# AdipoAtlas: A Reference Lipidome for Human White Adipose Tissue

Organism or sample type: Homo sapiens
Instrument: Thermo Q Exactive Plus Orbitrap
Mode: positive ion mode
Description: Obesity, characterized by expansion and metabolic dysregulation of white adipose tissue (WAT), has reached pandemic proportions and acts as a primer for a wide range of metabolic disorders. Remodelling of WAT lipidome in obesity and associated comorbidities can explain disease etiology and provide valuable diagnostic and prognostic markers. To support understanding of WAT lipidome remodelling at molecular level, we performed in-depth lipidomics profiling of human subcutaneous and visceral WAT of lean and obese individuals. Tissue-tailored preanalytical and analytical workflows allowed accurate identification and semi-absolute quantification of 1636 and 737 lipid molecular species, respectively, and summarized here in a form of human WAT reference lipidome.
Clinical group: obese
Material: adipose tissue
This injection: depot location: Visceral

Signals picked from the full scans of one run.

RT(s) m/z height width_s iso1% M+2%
283 151.098 2.9e6 4 - -
283 183.062 3.6e6 6 - -
283 414.300 3.1e6 3 27 -
283 158.973 2.7e6 7 - -
283 402.358 2.4e6 2 23 -
283 222.055 9.4e5 3 - -
283 167.093 9.1e5 7 10 -
283 167.049 7.7e5 6 - -
283 203.996 6.7e5 6 - -
283 675.942 6.6e5 2 - -
283 283.213 6.2e5 3 - -
283 185.059 5.0e5 6 - -
283 201.997 4.9e5 6 - -
283 235.012 4.8e5 6 - -
286 151.098 2.5e6 2 - -
286 165.114 1.8e6 6 - -
286 186.996 2.2e6 4 - -
286 202.994 1.7e6 6 - -
286 268.999 1.6e6 4 - -
286 164.921 1.4e6 4 - -
286 697.453 1.4e6 3 70 -
286 222.055 1.2e6 2 - -
286 202.975 1.2e6 4 - -
286 222.005 1.1e6 2 - -
286 675.440 1.1e6 2 26 -
286 282.191 8.3e5 4 - -
286 297.991 8.2e5 4 - -
286 472.304 8.1e5 6 26 -
286 218.949 7.1e5 4 - -
286 298.347 6.9e5 2 18 -
286 320.958 6.6e5 3 - -
286 284.972 6.0e5 4 - -
286 185.959 5.7e5 4 - -
286 184.145 5.6e5 6 - -
286 158.978 5.5e5 6 - -
286 202.969 5.3e5 4 - -
286 170.129 5.1e5 6 - -
286 711.469 5.0e5 3 64 -
286 315.964 5.0e5 6 - -
287 176.023 1.7e6 6 - -
288 175.985 3.2e6 6 - -
288 201.072 1.6e6 6 - -
288 177.981 1.3e6 6 - -
288 217.050 1.3e6 6 - -
288 176.983 8.0e5 7 - -
288 161.968 7.1e5 7 - -
288 162.969 7.1e5 6 - -
288 200.023 4.6e5 6 - -
289 151.098 2.5e6 5 - -
289 177.114 9.2e5 29 12 -
289 175.098 8.8e5 2 - -
289 176.093 7.1e5 17 - -
289 200.093 4.5e5 8 - -
290 223.064 5.1e5 5 - -
290 222.055 8.5e5 4 - -
291 180.978 9.0e5 3 - -
291 222.005 6.5e5 3 - -
291 282.014 4.6e5 3 - -
291 256.964 4.5e5 4 - -
292 537.274 9.6e5 2 - -
292 719.968 8.5e5 3 - -
292 455.260 5.8e5 3 - -
292 320.958 5.6e5 3 - -
293 175.098 1.2e6 5 - -
293 167.093 1.0e6 7 - -
293 152.082 1.0e6 6 10 -
294 784.490 5.5e5 6 - -
295 151.098 3.0e6 5 - -
295 153.114 2.8e6 9 - -
295 175.985 2.8e6 4 - -
295 401.262 2.6e6 3 38 -
295 432.311 2.3e6 3 30 -
295 158.973 2.2e6 3 5 11
295 165.114 1.9e6 12 - -
295 176.023 1.6e6 4 - -
295 201.072 1.3e6 3 6 14
295 697.453 1.2e6 4 80 -
295 167.129 1.1e6 4 - -
295 217.050 1.0e6 3 - -
295 719.466 9.9e5 4 76 -
295 414.300 9.6e5 3 22 -
295 176.983 7.3e5 7 - -
295 472.304 6.9e5 4 31 -
295 161.968 6.5e5 3 - -
295 193.986 5.9e5 4 - -
295 733.482 5.0e5 5 84 -
295 711.469 4.8e5 3 59 -
296 361.245 3.5e6 4 20 -
296 211.012 2.4e6 4 - -
296 202.994 1.7e6 3 - -
296 177.981 1.1e6 5 - -
296 222.055 1.1e6 4 - -
296 297.991 8.4e5 3 - -
296 166.052 7.3e5 3 - -
296 222.005 7.1e5 5 - -
296 203.996 6.5e5 3 - -
296 184.145 5.9e5 4 - -
296 162.969 5.7e5 7 - -
296 235.012 5.6e5 4 - -
296 170.129 5.0e5 4 - -
